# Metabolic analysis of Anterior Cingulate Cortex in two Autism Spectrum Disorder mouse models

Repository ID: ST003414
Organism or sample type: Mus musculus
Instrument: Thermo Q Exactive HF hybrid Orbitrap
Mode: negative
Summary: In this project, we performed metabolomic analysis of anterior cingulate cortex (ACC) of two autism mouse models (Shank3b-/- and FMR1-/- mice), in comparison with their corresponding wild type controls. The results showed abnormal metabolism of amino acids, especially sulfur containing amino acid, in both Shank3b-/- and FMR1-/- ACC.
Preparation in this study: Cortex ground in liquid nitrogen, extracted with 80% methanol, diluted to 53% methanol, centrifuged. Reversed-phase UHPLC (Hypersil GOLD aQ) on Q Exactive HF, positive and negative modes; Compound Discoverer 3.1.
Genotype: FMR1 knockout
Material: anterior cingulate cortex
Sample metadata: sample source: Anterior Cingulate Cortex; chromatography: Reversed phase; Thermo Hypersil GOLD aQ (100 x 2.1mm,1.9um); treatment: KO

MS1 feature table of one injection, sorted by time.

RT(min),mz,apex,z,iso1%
1.07,455.929,5.0e5,1,17
1.07,279.234,4.6e5,-,-
1.07,380.016,4.3e5,-,-
1.07,425.918,4.1e5,-,-
1.07,497.067,3.9e5,1,21
1.07,631.058,3.8e5,-,-
1.07,325.066,3.2e5,-,-
1.07,289.069,2.8e5,-,-
1.07,438.915,2.5e5,-,-
1.07,271.058,2.3e5,-,-
1.07,124.041,2.2e5,-,-
1.07,390.116,2.1e5,-,-
1.07,454.931,2.1e5,-,-
1.07,735.905,2.0e5,-,-
1.07,419.025,2.0e5,-,-
1.07,217.854,2.0e5,-,-
1.07,678.987,1.9e5,-,-
1.07,183.996,1.9e5,-,-
1.07,226.036,1.7e5,-,-
1.07,734.906,1.7e5,-,-
1.07,366.873,1.5e5,-,-
1.07,376.101,1.5e5,-,-
1.07,304.877,1.2e5,-,-
1.07,390.982,1.2e5,-,-
1.07,225.008,1.1e5,-,-
1.07,156.945,1.1e5,-,-
1.09,364.876,1.1e6,-,-
1.09,275.018,7.0e5,-,-
1.09,362.881,6.8e5,-,-
1.09,365.874,6.3e5,-,-
1.09,202.950,6.1e5,-,-
1.09,247.937,5.6e5,-,-
1.09,217.017,4.8e5,-,-
1.09,586.937,4.7e5,-,-
1.09,328.943,3.9e5,-,-
1.09,283.914,3.1e5,-,-
1.09,551.031,3.1e5,-,-
1.09,579.029,3.1e5,-,-
1.09,587.935,3.0e5,-,-
1.09,489.078,3.0e5,-,-
1.09,320.979,2.8e5,-,-
1.09,645.074,2.7e5,-,-
1.09,329.940,2.6e5,-,-
1.09,116.950,2.1e5,-,-
1.09,204.946,2.1e5,-,-
1.09,496.883,1.9e5,-,-
1.09,353.006,1.8e5,-,-
1.09,106.929,1.8e5,-,-
1.09,250.933,1.7e5,-,-
1.09,330.939,1.6e5,-,-
1.09,107.927,1.3e5,-,-
1.09,323.886,1.1e5,-,-
1.11,115.921,9.0e5,-,-
1.11,301.925,7.5e5,-,-
1.11,332.007,5.4e5,-,-
1.11,290.946,4.7e5,-,-
1.11,432.933,4.3e5,-,-
1.11,331.009,4.0e5,-,-
1.11,525.020,3.9e5,-,-
1.11,359.004,2.3e5,-,-
1.11,282.917,1.9e5,-,-
1.11,567.067,1.5e5,-,-
1.11,234.940,1.3e5,-,-
1.12,422.987,1.2e6,-,-
1.12,232.940,9.9e5,-,-
1.12,261.073,9.6e5,-,-
1.12,249.954,8.8e5,-,-
1.12,247.058,5.6e5,-,-
1.12,306.941,5.3e5,-,-
1.12,257.078,4.9e5,-,-
1.12,248.956,4.6e5,-,-
1.12,210.029,4.2e5,-,-
1.12,328.927,4.1e5,-,-
1.12,506.971,3.8e5,-,-
1.12,267.901,3.5e5,-,-
1.12,229.047,3.3e5,-,-
1.12,218.016,3.2e5,-,-
1.12,436.957,3.0e5,-,-
1.12,243.063,2.7e5,-,-
1.12,318.975,2.6e5,-,-
1.12,336.017,2.5e5,-,-
1.12,318.095,2.1e5,-,-
1.12,332.111,2.0e5,-,-
1.12,304.062,1.9e5,-,-
1.12,352.969,1.8e5,-,-
1.14,407.028,1.1e6,-,-
1.14,344.917,9.6e5,-,-
1.14,152.987,8.7e5,-,-
1.14,445.017,7.1e5,-,-
1.14,207.015,6.4e5,-,-
1.14,405.010,6.1e5,-,-
1.14,389.954,4.8e5,-,-
1.14,210.992,4.8e5,-,-
1.14,179.885,4.7e5,-,-
1.14,363.983,4.4e5,-,-
1.14,377.014,4.0e5,-,-
1.14,311.003,3.8e5,-,-
1.14,180.901,3.4e5,-,-
1.14,179.892,2.4e5,-,-
1.14,272.001,2.4e5,-,-
1.14,330.045,2.3e5,-,-
1.14,148.965,2.0e5,-,-
1.14,447.960,1.8e5,-,-
1.15,213.909,1.3e6,-,-
1.15,285.928,1.0e6,-,-
1.15,426.914,9.6e5,-,-
1.15,175.038,7.6e5,-,-
1.15,199.002,6.0e5,-,-
1.15,212.911,5.6e5,-,-
1.15,241.060,5.5e5,-,-
1.15,173.243,3.1e5,-,-
1.15,368.025,3.1e5,-,-
1.15,174.844,3.0e5,-,-
1.15,345.915,2.9e5,-,-
1.15,400.993,2.9e5,-,-
1.16,378.013,1.2e6,-,-
1.16,288.950,1.1e6,-,-
1.16,112.041,7.8e5,-,-
1.16,368.060,7.1e5,-,-
1.16,455.926,6.6e5,-,-
1.16,140.977,5.9e5,-,-
1.16,241.013,5.8e5,-,-
1.16,271.106,5.4e5,-,-
1.16,171.007,4.5e5,-,-
1.16,258.039,4.2e5,-,-
1.16,364.945,3.9e5,-,-
1.16,262.985,3.9e5,-,-
1.16,247.972,3.7e5,-,-
1.16,196.023,3.0e5,-,-
1.16,256.045,2.8e5,-,-
1.18,317.040,1.2e6,-,-
1.18,267.964,1.2e6,-,-
1.18,295.032,1.0e6,-,-
1.18,341.944,9.8e5,-,-
1.18,309.048,9.6e5,-,-
1.18,613.142,7.7e5,-,-
1.18,289.946,7.4e5,-,-
1.18,405.051,7.3e5,-,-
1.18,228.050,7.2e5,-,-
1.18,209.031,7.2e5,-,-
1.18,331.056,7.1e5,-,-
1.18,214.034,6.5e5,-,-
1.18,303.025,6.2e5,-,-
1.18,273.039,6.1e5,-,-
1.18,160.062,5.0e5,-,-
1.18,222.016,4.4e5,-,-
1.18,277.033,4.1e5,-,-
1.18,447.064,4.0e5,-,-
1.18,228.065,3.4e5,-,-
1.18,463.037,3.3e5,-,-
1.18,203.068,3.1e5,-,-
1.18,205.036,2.6e5,-,-
1.19,132.059,1.2e6,-,-
1.19,321.038,1.1e6,-,-
1.19,189.989,1.1e6,-,-
1.19,224.925,9.5e5,-,-
1.19,195.052,9.5e5,-,-
1.19,219.979,9.2e5,-,-
1.19,241.961,7.8e5,-,-
1.19,156.926,7.6e5,-,-
1.19,225.987,6.2e5,-,-
1.19,611.146,6.2e5,-,-
1.19,428.977,5.1e5,-,-
1.19,305.070,4.2e5,-,-
1.19,274.105,4.2e5,-,-
1.19,337.012,4.1e5,-,-
1.19,154.013,3.4e5,-,-
1.19,145.098,2.5e5,-,-
1.19,211.930,2.4e5,-,-
1.19,223.995,2.1e5,-,-
1.21,287.009,1.2e6,1,20
1.21,330.999,1.2e6,-,-
1.21,390.964,1.1e6,-,-
1.21,418.002,1.1e6,-,-
1.21,225.062,1.1e6,-,-
1.21,170.903,9.3e5,-,-
1.21,105.020,9.0e5,-,-
1.21,315.026,8.8e5,-,-
1.21,184.002,8.2e5,-,-
1.21,302.983,7.5e5,-,-
1.21,298.025,7.4e5,-,-
1.21,125.007,7.3e5,-,-
1.21,531.953,6.8e5,-,-
1.21,422.913,6.4e5,-,-
1.21,101.025,4.2e5,-,-
1.21,227.945,4.1e5,-,-
1.21,301.010,3.9e5,-,-
1.21,344.938,3.8e5,-,-
1.21,132.947,3.7e5,-,-
1.21,117.020,3.2e5,-,-
1.21,106.981,3.0e5,-,-
1.21,220.930,2.9e5,-,-
1.21,118.970,2.8e5,-,-
1.21,257.935,2.8e5,-,-
1.21,113.036,2.8e5,-,-
1.21,388.958,2.6e5,-,-
1.21,334.127,2.1e5,-,-
1.21,477.994,1.8e5,-,-
1.22,445.054,1.2e6,-,-
1.22,208.985,1.1e6,-,-
